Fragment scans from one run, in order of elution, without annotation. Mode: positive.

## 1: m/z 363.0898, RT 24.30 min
134.060 Th, 16
148.076 Th, 6
162.092 Th, 59
168.021 Th, 23
169.025 Th, 15
170.018 Th, 100
178.050 Th, 7
182.037 Th, 19
183.039 Th, 16
184.034 Th, 98
197.066 Th, 19
206.082 Th, 22
207.085 Th, 7
317.087 Th, 15
334.104 Th, 19
335.098 Th, 68
336.102 Th, 7
363.090 Th, 28

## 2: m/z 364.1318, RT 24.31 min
134.061 Th, 11
148.076 Th, 4
162.092 Th, 24
163.095 Th, 8
168.022 Th, 4
170.019 Th, 100
171.022 Th, 19
178.051 Th, 4
184.034 Th, 75
185.038 Th, 18
192.066 Th, 4
197.066 Th, 13
206.082 Th, 11
207.085 Th, 4
317.087 Th, 4
335.098 Th, 38
336.101 Th, 22
364.133 Th, 45

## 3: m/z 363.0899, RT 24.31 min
134.061 Th, 14
162.092 Th, 52
168.021 Th, 27
169.025 Th, 16
170.019 Th, 100
182.037 Th, 19
183.040 Th, 16
184.034 Th, 96
192.066 Th, 7
197.066 Th, 21
206.082 Th, 23
207.085 Th, 5
316.093 Th, 5
317.088 Th, 13
334.104 Th, 23
335.098 Th, 75
336.101 Th, 7
363.090 Th, 24

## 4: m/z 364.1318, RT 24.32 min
134.061 Th, 11
148.076 Th, 4
162.092 Th, 23
163.095 Th, 8
169.025 Th, 4
170.019 Th, 100
171.022 Th, 19
178.050 Th, 5
184.034 Th, 75
185.038 Th, 18
192.066 Th, 4
197.066 Th, 12
206.082 Th, 11
207.085 Th, 4
317.088 Th, 4
335.098 Th, 38
336.101 Th, 22
364.133 Th, 44

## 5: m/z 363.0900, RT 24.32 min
134.060 Th, 17
148.076 Th, 7
162.092 Th, 54
163.095 Th, 6
168.021 Th, 26
169.025 Th, 16
170.019 Th, 100
178.050 Th, 5
182.037 Th, 22
183.040 Th, 20
184.034 Th, 99
192.066 Th, 8
197.066 Th, 19
206.082 Th, 22
317.088 Th, 18
334.104 Th, 22
335.098 Th, 72
363.090 Th, 26

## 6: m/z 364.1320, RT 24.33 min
134.060 Th, 10
148.076 Th, 4
162.092 Th, 25
163.095 Th, 9
168.022 Th, 4
169.025 Th, 5
170.019 Th, 100
171.022 Th, 19
178.051 Th, 3
184.034 Th, 74
185.038 Th, 17
197.066 Th, 11
206.082 Th, 12
207.085 Th, 4
317.087 Th, 4
335.098 Th, 36
336.101 Th, 20
364.133 Th, 45

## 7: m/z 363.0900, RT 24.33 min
134.061 Th, 12
162.092 Th, 51
163.095 Th, 7
168.022 Th, 26
169.025 Th, 15
170.019 Th, 100
182.037 Th, 23
183.039 Th, 15
184.034 Th, 95
192.067 Th, 6
197.066 Th, 17
206.082 Th, 24
207.085 Th, 6
317.088 Th, 14
334.104 Th, 22
335.098 Th, 73
336.100 Th, 6
363.090 Th, 26

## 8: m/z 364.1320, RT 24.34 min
134.061 Th, 11
148.076 Th, 4
162.092 Th, 21
163.095 Th, 9
169.025 Th, 3
170.019 Th, 100
171.022 Th, 17
178.051 Th, 4
184.034 Th, 76
185.038 Th, 19
192.066 Th, 4
197.066 Th, 11
206.082 Th, 11
207.085 Th, 4
317.088 Th, 5
335.098 Th, 34
336.102 Th, 22
364.133 Th, 46

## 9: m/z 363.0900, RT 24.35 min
134.061 Th, 15
148.076 Th, 6
162.092 Th, 51
163.095 Th, 6
168.022 Th, 25
169.025 Th, 17
170.019 Th, 100
178.051 Th, 6
182.037 Th, 20
183.040 Th, 15
184.034 Th, 99
192.066 Th, 8
197.066 Th, 17
206.082 Th, 25
317.087 Th, 16
334.105 Th, 21
335.098 Th, 67
363.090 Th, 23

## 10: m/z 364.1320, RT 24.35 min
134.060 Th, 10
148.076 Th, 6
162.092 Th, 22
163.095 Th, 9
170.019 Th, 100
171.022 Th, 20
178.050 Th, 5
184.034 Th, 74
185.038 Th, 18
192.066 Th, 5
197.066 Th, 14
198.069 Th, 3
206.082 Th, 11
207.085 Th, 4
317.087 Th, 6
335.098 Th, 39
336.101 Th, 23
364.133 Th, 47

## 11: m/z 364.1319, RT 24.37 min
134.061 Th, 9
148.076 Th, 4
162.092 Th, 21
163.095 Th, 8
169.025 Th, 3
170.019 Th, 100
171.022 Th, 16
178.050 Th, 5
184.034 Th, 75
185.038 Th, 16
192.066 Th, 4
197.066 Th, 13
206.082 Th, 10
207.085 Th, 4
317.088 Th, 4
335.098 Th, 33
336.102 Th, 21
364.133 Th, 40

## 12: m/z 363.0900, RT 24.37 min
134.061 Th, 15
148.076 Th, 6
162.092 Th, 51
168.022 Th, 25
169.025 Th, 16
170.019 Th, 100
178.051 Th, 9
182.037 Th, 18
183.040 Th, 17
184.034 Th, 97
192.066 Th, 9
197.066 Th, 18
206.082 Th, 25
317.087 Th, 14
334.105 Th, 19
335.098 Th, 72
336.101 Th, 6
363.090 Th, 25

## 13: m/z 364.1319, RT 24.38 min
134.061 Th, 9
148.076 Th, 4
162.092 Th, 22
163.095 Th, 8
170.019 Th, 100
171.022 Th, 18
178.050 Th, 5
184.034 Th, 76
185.038 Th, 17
192.066 Th, 4
197.066 Th, 12
198.069 Th, 4
206.082 Th, 11
207.085 Th, 4
317.088 Th, 5
335.098 Th, 38
336.101 Th, 22
364.133 Th, 43

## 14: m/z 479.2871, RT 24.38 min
57.071 Th, 44
276.135 Th, 9
294.145 Th, 3
342.182 Th, 9
360.193 Th, 100
361.196 Th, 9
377.033 Th, 4
378.203 Th, 20

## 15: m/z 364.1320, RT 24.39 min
134.061 Th, 10
148.076 Th, 4
162.092 Th, 22
163.095 Th, 9
170.019 Th, 100
171.022 Th, 21
178.051 Th, 4
184.034 Th, 76
185.038 Th, 17
192.066 Th, 4
197.066 Th, 13
198.069 Th, 3
206.082 Th, 11
207.085 Th, 4
317.088 Th, 5
335.098 Th, 36
336.101 Th, 22
364.133 Th, 47

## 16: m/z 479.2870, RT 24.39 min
57.071 Th, 39
276.135 Th, 9
294.147 Th, 3
342.182 Th, 8
360.193 Th, 100
361.196 Th, 10
377.033 Th, 2
378.203 Th, 21
379.207 Th, 2

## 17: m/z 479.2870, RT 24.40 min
57.071 Th, 39
178.033 Th, 2
276.135 Th, 10
294.145 Th, 3
342.182 Th, 8
360.193 Th, 100
361.196 Th, 8
378.204 Th, 23

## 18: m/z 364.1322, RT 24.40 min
134.061 Th, 9
148.076 Th, 4
162.092 Th, 22
163.096 Th, 7
170.019 Th, 100
171.022 Th, 19
178.050 Th, 5
184.034 Th, 73
185.038 Th, 17
192.066 Th, 4
197.066 Th, 11
198.070 Th, 4
206.082 Th, 9
207.085 Th, 4
317.087 Th, 5
335.098 Th, 34
336.102 Th, 21
364.133 Th, 41

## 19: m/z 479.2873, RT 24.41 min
57.071 Th, 42
276.135 Th, 9
294.145 Th, 2
342.182 Th, 9
360.193 Th, 100
361.196 Th, 10
377.033 Th, 3
378.203 Th, 20
379.206 Th, 2

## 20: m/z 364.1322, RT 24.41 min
134.061 Th, 10
148.076 Th, 3
162.092 Th, 24
163.095 Th, 9
169.025 Th, 3
170.019 Th, 100
171.022 Th, 19
178.050 Th, 5
184.034 Th, 73
185.038 Th, 16
192.066 Th, 4
197.066 Th, 13
206.082 Th, 11
207.085 Th, 4
317.088 Th, 4
335.098 Th, 39
336.101 Th, 21
364.133 Th, 44

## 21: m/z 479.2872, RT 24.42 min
57.071 Th, 43
276.136 Th, 8
294.145 Th, 3
342.182 Th, 8
360.193 Th, 100
361.196 Th, 10
378.204 Th, 20
379.206 Th, 3

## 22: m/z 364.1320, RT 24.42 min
134.061 Th, 11
148.076 Th, 4
162.092 Th, 26
163.095 Th, 9
170.019 Th, 100
171.022 Th, 19
178.051 Th, 5
184.034 Th, 80
185.038 Th, 19
192.066 Th, 4
197.066 Th, 13
198.069 Th, 4
206.082 Th, 12
207.085 Th, 4
317.088 Th, 4
335.098 Th, 37
336.101 Th, 21
364.133 Th, 41

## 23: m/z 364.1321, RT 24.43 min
134.061 Th, 11
148.076 Th, 4
162.092 Th, 24
163.095 Th, 8
169.025 Th, 4
170.019 Th, 100
171.022 Th, 18
178.050 Th, 4
184.034 Th, 76
185.038 Th, 17
192.066 Th, 4
197.066 Th, 11
206.082 Th, 12
207.085 Th, 4
317.088 Th, 5
335.098 Th, 37
336.101 Th, 21
364.133 Th, 44

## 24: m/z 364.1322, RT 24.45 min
134.061 Th, 11
148.076 Th, 4
162.092 Th, 22
163.095 Th, 9
170.019 Th, 100
171.022 Th, 20
178.051 Th, 5
184.034 Th, 77
185.038 Th, 17
192.067 Th, 4
197.066 Th, 11
198.069 Th, 4
206.082 Th, 11
207.085 Th, 4
317.089 Th, 4
335.098 Th, 37
336.101 Th, 26
364.133 Th, 49

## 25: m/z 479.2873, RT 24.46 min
57.071 Th, 42
276.135 Th, 9
294.147 Th, 3
342.182 Th, 8
360.193 Th, 100
361.196 Th, 10
378.203 Th, 23
379.206 Th, 2

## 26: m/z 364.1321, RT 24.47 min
134.061 Th, 10
148.076 Th, 4
162.092 Th, 23
163.095 Th, 8
169.025 Th, 3
170.019 Th, 100
171.022 Th, 19
178.051 Th, 5
184.034 Th, 71
185.038 Th, 16
192.066 Th, 5
197.066 Th, 13
206.082 Th, 12
207.085 Th, 4
317.088 Th, 5
335.098 Th, 38
336.101 Th, 23
364.133 Th, 47

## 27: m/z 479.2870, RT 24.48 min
57.071 Th, 41
276.135 Th, 9
294.145 Th, 3
342.182 Th, 9
360.193 Th, 100
361.196 Th, 10
378.204 Th, 19
379.207 Th, 2

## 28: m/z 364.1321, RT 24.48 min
134.060 Th, 12
148.076 Th, 4
162.092 Th, 25
163.095 Th, 9
170.019 Th, 100
171.022 Th, 20
178.050 Th, 5
184.034 Th, 76
185.038 Th, 18
192.066 Th, 4
197.066 Th, 13
198.069 Th, 4
206.082 Th, 11
207.085 Th, 5
317.088 Th, 5
335.098 Th, 38
336.101 Th, 22
364.133 Th, 48

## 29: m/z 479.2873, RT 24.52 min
57.071 Th, 41
276.135 Th, 10
294.144 Th, 3
342.182 Th, 7
360.193 Th, 100
361.196 Th, 7
378.204 Th, 21

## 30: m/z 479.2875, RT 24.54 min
57.071 Th, 43
276.135 Th, 10
294.147 Th, 3
342.182 Th, 8
360.193 Th, 100
361.196 Th, 10
377.032 Th, 2
378.204 Th, 21
379.207 Th, 2

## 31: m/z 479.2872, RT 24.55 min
57.071 Th, 41
276.135 Th, 9
294.145 Th, 3
342.183 Th, 8
360.193 Th, 100
361.196 Th, 10
378.204 Th, 21
379.206 Th, 2

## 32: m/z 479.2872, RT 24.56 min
57.071 Th, 41
148.076 Th, 2
276.135 Th, 8
294.146 Th, 3
342.182 Th, 8
360.193 Th, 100
361.196 Th, 9
377.032 Th, 2
378.204 Th, 22

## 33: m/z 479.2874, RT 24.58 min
57.071 Th, 47
148.076 Th, 3
276.135 Th, 9
294.145 Th, 3
342.183 Th, 7
360.193 Th, 100
361.195 Th, 9
378.204 Th, 23
379.206 Th, 2

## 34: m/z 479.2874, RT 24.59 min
57.071 Th, 41
148.076 Th, 3
276.135 Th, 9
294.146 Th, 3
342.182 Th, 9
360.193 Th, 100
361.196 Th, 9
377.034 Th, 2
378.204 Th, 20

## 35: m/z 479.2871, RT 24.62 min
57.071 Th, 43
148.076 Th, 4
276.135 Th, 9
294.145 Th, 3
342.182 Th, 8
360.193 Th, 100
361.196 Th, 9
378.204 Th, 23

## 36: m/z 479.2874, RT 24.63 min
57.071 Th, 41
148.076 Th, 3
276.135 Th, 10
294.145 Th, 2
342.181 Th, 7
360.193 Th, 100
361.196 Th, 9
377.033 Th, 2
378.203 Th, 20

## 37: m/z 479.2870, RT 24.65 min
57.071 Th, 44
97.066 Th, 2
99.045 Th, 2
148.076 Th, 4
276.135 Th, 9
294.146 Th, 3
342.182 Th, 8
360.193 Th, 100
361.196 Th, 8
378.204 Th, 21
379.207 Th, 3

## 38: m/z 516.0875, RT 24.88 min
148.077 Th, 3
168.021 Th, 6
181.053 Th, 20
182.037 Th, 100
183.038 Th, 8
183.052 Th, 3
184.034 Th, 33
195.069 Th, 58
196.072 Th, 5
197.066 Th, 16
252.125 Th, 2
315.090 Th, 16
316.091 Th, 3
317.088 Th, 5
361.038 Th, 4
516.089 Th, 4

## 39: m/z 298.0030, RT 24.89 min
134.061 Th, 15
148.076 Th, 100
149.080 Th, 6
298.003 Th, 20

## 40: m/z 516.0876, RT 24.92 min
148.076 Th, 3
168.022 Th, 5
181.053 Th, 18
182.037 Th, 100
183.038 Th, 7
183.053 Th, 2
184.034 Th, 29
195.069 Th, 51
196.073 Th, 5
197.066 Th, 14
315.090 Th, 12
316.093 Th, 2
317.088 Th, 5
361.039 Th, 3
516.089 Th, 4

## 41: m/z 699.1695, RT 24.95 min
144.978 Th, 2
148.076 Th, 2
164.108 Th, 6
186.989 Th, 10
208.080 Th, 4
229.000 Th, 9
292.047 Th, 100
293.050 Th, 6
307.070 Th, 14
350.089 Th, 50
351.092 Th, 3

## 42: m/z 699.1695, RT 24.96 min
144.978 Th, 3
148.076 Th, 3
164.108 Th, 7
186.989 Th, 11
208.080 Th, 5
228.999 Th, 10
292.047 Th, 100
293.050 Th, 6
307.070 Th, 16
350.089 Th, 53
351.092 Th, 5

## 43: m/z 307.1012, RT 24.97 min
148.076 Th, 2
168.021 Th, 64
169.025 Th, 3
182.037 Th, 7
250.036 Th, 11
264.051 Th, 2
292.047 Th, 26
292.077 Th, 2
293.050 Th, 3
307.102 Th, 100

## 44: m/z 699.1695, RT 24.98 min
144.978 Th, 3
164.108 Th, 7
186.989 Th, 11
208.080 Th, 4
228.999 Th, 11
292.047 Th, 100
293.050 Th, 6
307.070 Th, 15
350.089 Th, 57
351.092 Th, 5

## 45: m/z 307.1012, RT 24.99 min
148.076 Th, 2
168.021 Th, 63
169.025 Th, 3
182.037 Th, 6
250.036 Th, 9
264.052 Th, 1
292.047 Th, 20
292.078 Th, 2
293.049 Th, 2
307.101 Th, 100

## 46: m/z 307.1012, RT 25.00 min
148.076 Th, 2
168.022 Th, 63
169.025 Th, 3
182.037 Th, 6
250.036 Th, 9
292.047 Th, 21
292.077 Th, 2
293.051 Th, 3
307.102 Th, 100

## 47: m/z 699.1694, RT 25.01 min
144.978 Th, 3
148.076 Th, 3
164.108 Th, 7
186.989 Th, 12
208.079 Th, 4
228.999 Th, 10
292.047 Th, 100
293.050 Th, 6
307.071 Th, 13
350.089 Th, 54
351.091 Th, 4

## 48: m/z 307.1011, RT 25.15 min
156.058 Th, 2
168.022 Th, 65
169.025 Th, 3
182.037 Th, 6
250.036 Th, 4
292.047 Th, 10
292.077 Th, 1
307.102 Th, 100

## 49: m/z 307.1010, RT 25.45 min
57.071 Th, 1
148.076 Th, 2
168.021 Th, 64
169.025 Th, 3
182.037 Th, 5
250.036 Th, 4
292.047 Th, 10
292.078 Th, 2
307.102 Th, 100

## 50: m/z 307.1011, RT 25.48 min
57.071 Th, 4
148.076 Th, 1
156.058 Th, 1
168.022 Th, 65
169.025 Th, 3
182.037 Th, 5
207.114 Th, 4
224.140 Th, 3
250.036 Th, 4
292.047 Th, 10
292.078 Th, 2
307.102 Th, 100

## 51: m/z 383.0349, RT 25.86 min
148.076 Th, 8
155.050 Th, 5
156.058 Th, 2
168.022 Th, 63
169.025 Th, 6
170.019 Th, 23
182.037 Th, 82
183.041 Th, 7
184.034 Th, 25
187.040 Th, 7
189.037 Th, 2
259.100 Th, 6
261.098 Th, 2
287.095 Th, 13
289.093 Th, 5
301.111 Th, 3
302.118 Th, 6
383.035 Th, 100

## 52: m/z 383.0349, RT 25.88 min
148.076 Th, 5
155.050 Th, 5
156.057 Th, 2
168.022 Th, 67
169.025 Th, 5
170.019 Th, 20
182.037 Th, 76
183.041 Th, 8
184.034 Th, 25
187.040 Th, 7
259.100 Th, 6
287.095 Th, 12
288.098 Th, 2
289.092 Th, 3
301.110 Th, 3
302.119 Th, 7
304.115 Th, 3
383.035 Th, 100

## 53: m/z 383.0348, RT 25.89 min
148.076 Th, 5
155.050 Th, 4
156.057 Th, 2
168.022 Th, 58
169.025 Th, 5
170.019 Th, 18
182.037 Th, 76
183.041 Th, 8
184.034 Th, 25
187.040 Th, 6
259.100 Th, 6
261.097 Th, 2
287.095 Th, 11
289.092 Th, 5
301.112 Th, 3
302.119 Th, 6
304.114 Th, 3
383.035 Th, 100

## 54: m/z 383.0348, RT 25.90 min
148.076 Th, 3
155.050 Th, 5
156.058 Th, 2
168.022 Th, 69
169.025 Th, 6
170.019 Th, 19
182.037 Th, 85
183.041 Th, 8
184.034 Th, 24
187.040 Th, 6
259.101 Th, 6
287.095 Th, 13
288.099 Th, 3
289.093 Th, 4
301.111 Th, 4
302.118 Th, 7
304.115 Th, 3
383.035 Th, 100

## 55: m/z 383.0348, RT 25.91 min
148.076 Th, 3
155.050 Th, 4
156.058 Th, 3
168.022 Th, 64
169.025 Th, 6
170.018 Th, 19
182.037 Th, 80
183.041 Th, 7
184.034 Th, 25
187.040 Th, 7
189.037 Th, 3
259.100 Th, 6
287.095 Th, 14
289.092 Th, 4
301.111 Th, 3
302.118 Th, 7
304.116 Th, 2
383.035 Th, 100

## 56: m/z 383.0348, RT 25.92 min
148.076 Th, 2
155.050 Th, 6
156.058 Th, 3
168.022 Th, 66
169.025 Th, 7
170.019 Th, 19
182.037 Th, 81
183.041 Th, 8
184.034 Th, 24
187.040 Th, 7
189.037 Th, 2
259.100 Th, 6
287.095 Th, 14
289.093 Th, 5
301.111 Th, 3
302.119 Th, 7
304.116 Th, 2
383.035 Th, 100

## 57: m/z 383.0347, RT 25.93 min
155.050 Th, 5
156.058 Th, 3
157.048 Th, 2
168.022 Th, 65
169.025 Th, 6
170.018 Th, 19
182.037 Th, 84
183.041 Th, 9
184.034 Th, 25
187.040 Th, 7
259.100 Th, 6
261.097 Th, 3
287.095 Th, 14
288.099 Th, 3
289.093 Th, 4
301.112 Th, 3
302.118 Th, 6
383.035 Th, 100

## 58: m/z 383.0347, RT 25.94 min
155.050 Th, 5
156.058 Th, 3
168.022 Th, 67
169.025 Th, 5
170.019 Th, 20
182.037 Th, 85
183.041 Th, 8
184.034 Th, 28
187.040 Th, 7
189.037 Th, 2
259.100 Th, 6
287.095 Th, 12
288.098 Th, 2
289.092 Th, 4
301.112 Th, 4
302.119 Th, 7
304.116 Th, 2
383.035 Th, 100

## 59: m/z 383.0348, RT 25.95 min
148.076 Th, 2
155.050 Th, 5
157.047 Th, 3
168.022 Th, 66
169.025 Th, 6
170.018 Th, 21
182.037 Th, 92
183.041 Th, 9
184.034 Th, 30
187.040 Th, 8
259.101 Th, 6
287.095 Th, 13
288.098 Th, 2
289.093 Th, 4
301.112 Th, 4
302.119 Th, 7
304.116 Th, 2
383.035 Th, 100

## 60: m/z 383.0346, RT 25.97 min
155.050 Th, 5
156.057 Th, 2
168.022 Th, 65
169.025 Th, 6
170.019 Th, 21
182.037 Th, 87
183.041 Th, 7
184.034 Th, 29
187.040 Th, 7
189.036 Th, 2
259.101 Th, 6
261.098 Th, 2
287.096 Th, 14
289.092 Th, 5
301.111 Th, 4
302.118 Th, 7
304.116 Th, 2
383.035 Th, 100

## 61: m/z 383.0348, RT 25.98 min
120.081 Th, 2
155.050 Th, 5
168.022 Th, 69
169.025 Th, 6
170.018 Th, 18
182.037 Th, 77
183.041 Th, 7
184.034 Th, 24
187.040 Th, 7
189.037 Th, 2
259.100 Th, 6
261.098 Th, 2
287.095 Th, 12
289.093 Th, 4
301.112 Th, 3
302.118 Th, 7
304.116 Th, 2
383.035 Th, 100

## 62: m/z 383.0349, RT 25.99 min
155.050 Th, 6
156.058 Th, 2
168.022 Th, 65
169.025 Th, 5
170.019 Th, 19
182.037 Th, 84
183.041 Th, 9
184.034 Th, 25
187.040 Th, 6
189.037 Th, 2
259.100 Th, 6
287.096 Th, 13
288.099 Th, 3
289.093 Th, 4
301.111 Th, 4
302.118 Th, 6
304.116 Th, 2
383.035 Th, 100

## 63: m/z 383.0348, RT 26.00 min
120.082 Th, 2
148.076 Th, 2
155.050 Th, 6
168.022 Th, 69
169.025 Th, 5
170.019 Th, 19
182.037 Th, 80
183.041 Th, 8
184.034 Th, 23
187.040 Th, 6
189.037 Th, 2
259.100 Th, 6
287.095 Th, 13
289.092 Th, 4
301.110 Th, 3
302.119 Th, 6
304.115 Th, 3
383.035 Th, 100

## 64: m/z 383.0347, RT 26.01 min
155.050 Th, 4
156.058 Th, 2
168.022 Th, 60
169.025 Th, 5
170.019 Th, 22
182.037 Th, 81
183.041 Th, 10
184.034 Th, 25
187.040 Th, 6
189.037 Th, 2
259.100 Th, 5
261.098 Th, 2
287.095 Th, 13
288.098 Th, 2
289.093 Th, 4
301.111 Th, 4
302.118 Th, 6
383.035 Th, 100

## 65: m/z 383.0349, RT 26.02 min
155.050 Th, 4
156.058 Th, 2
157.047 Th, 2
168.022 Th, 63
169.025 Th, 5
170.019 Th, 18
182.037 Th, 85
183.041 Th, 7
184.034 Th, 26
187.040 Th, 5
189.037 Th, 2
259.100 Th, 5
287.095 Th, 12
289.092 Th, 4
301.111 Th, 3
302.118 Th, 6
304.116 Th, 2
383.035 Th, 100

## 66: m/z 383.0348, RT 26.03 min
148.076 Th, 2
155.050 Th, 5
156.058 Th, 3
168.022 Th, 69
169.025 Th, 5
170.019 Th, 22
182.037 Th, 86
183.041 Th, 8
184.034 Th, 27
187.041 Th, 7
259.101 Th, 6
261.097 Th, 2
287.095 Th, 13
288.098 Th, 3
289.093 Th, 4
301.111 Th, 3
302.118 Th, 7
383.035 Th, 100

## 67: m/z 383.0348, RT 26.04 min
155.050 Th, 5
156.058 Th, 3
168.022 Th, 69
169.025 Th, 5
170.018 Th, 19
182.037 Th, 87
183.041 Th, 9
184.034 Th, 23
187.040 Th, 6
189.037 Th, 2
259.100 Th, 7
261.098 Th, 3
287.095 Th, 14
288.099 Th, 3
289.093 Th, 4
301.111 Th, 3
302.118 Th, 7
383.035 Th, 100

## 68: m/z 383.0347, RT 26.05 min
155.050 Th, 6
156.057 Th, 3
168.022 Th, 58
169.025 Th, 6
170.019 Th, 19
182.037 Th, 79
183.041 Th, 7
184.034 Th, 25
187.040 Th, 7
259.101 Th, 6
287.095 Th, 13
289.092 Th, 4
301.111 Th, 4
302.119 Th, 6
383.035 Th, 100

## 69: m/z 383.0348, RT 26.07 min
120.081 Th, 2
148.076 Th, 2
155.050 Th, 5
156.057 Th, 2
168.022 Th, 63
169.025 Th, 6
170.019 Th, 21
182.037 Th, 77
183.041 Th, 7
184.034 Th, 26
187.040 Th, 5
259.100 Th, 6
287.095 Th, 13
289.093 Th, 4
301.111 Th, 3
302.119 Th, 7
304.118 Th, 2
383.035 Th, 100

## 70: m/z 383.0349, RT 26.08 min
120.081 Th, 2
155.050 Th, 5
156.058 Th, 3
168.022 Th, 60
169.025 Th, 4
170.019 Th, 18
182.037 Th, 81
183.041 Th, 7
184.034 Th, 23
187.040 Th, 7
189.036 Th, 3
259.100 Th, 6
287.095 Th, 13
288.101 Th, 2
289.094 Th, 4
301.111 Th, 4
302.119 Th, 7
383.035 Th, 100

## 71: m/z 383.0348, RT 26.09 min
120.081 Th, 2
155.050 Th, 5
168.022 Th, 65
169.025 Th, 6
170.019 Th, 18
182.037 Th, 85
183.041 Th, 9
184.034 Th, 22
187.040 Th, 6
259.100 Th, 5
261.098 Th, 2
287.095 Th, 14
289.092 Th, 5
301.111 Th, 3
302.118 Th, 7
383.036 Th, 100

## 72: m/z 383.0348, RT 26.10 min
155.050 Th, 5
156.058 Th, 2
168.022 Th, 66
169.025 Th, 5
170.019 Th, 19
182.037 Th, 80
183.041 Th, 8
184.034 Th, 23
187.040 Th, 6
189.037 Th, 2
259.100 Th, 4
261.097 Th, 3
287.095 Th, 15
288.098 Th, 3
289.092 Th, 4
301.110 Th, 4
302.119 Th, 8
383.035 Th, 100

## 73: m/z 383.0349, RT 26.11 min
155.050 Th, 4
156.058 Th, 2
168.022 Th, 57
169.026 Th, 4
170.018 Th, 18
182.037 Th, 77
183.041 Th, 6
184.034 Th, 24
187.040 Th, 6
259.100 Th, 5
287.095 Th, 12
288.099 Th, 2
289.094 Th, 4
301.111 Th, 3
302.118 Th, 7
304.116 Th, 2
383.035 Th, 100

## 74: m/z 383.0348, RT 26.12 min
155.050 Th, 5
156.057 Th, 2
168.022 Th, 69
169.025 Th, 5
170.019 Th, 20
182.037 Th, 84
183.041 Th, 7
184.034 Th, 24
187.040 Th, 7
259.100 Th, 6
261.098 Th, 2
287.096 Th, 14
288.098 Th, 3
289.092 Th, 4
301.111 Th, 3
302.119 Th, 7
304.117 Th, 2
383.035 Th, 100

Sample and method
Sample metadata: run type: blank; method: hydroxyl derivatization
Dataset: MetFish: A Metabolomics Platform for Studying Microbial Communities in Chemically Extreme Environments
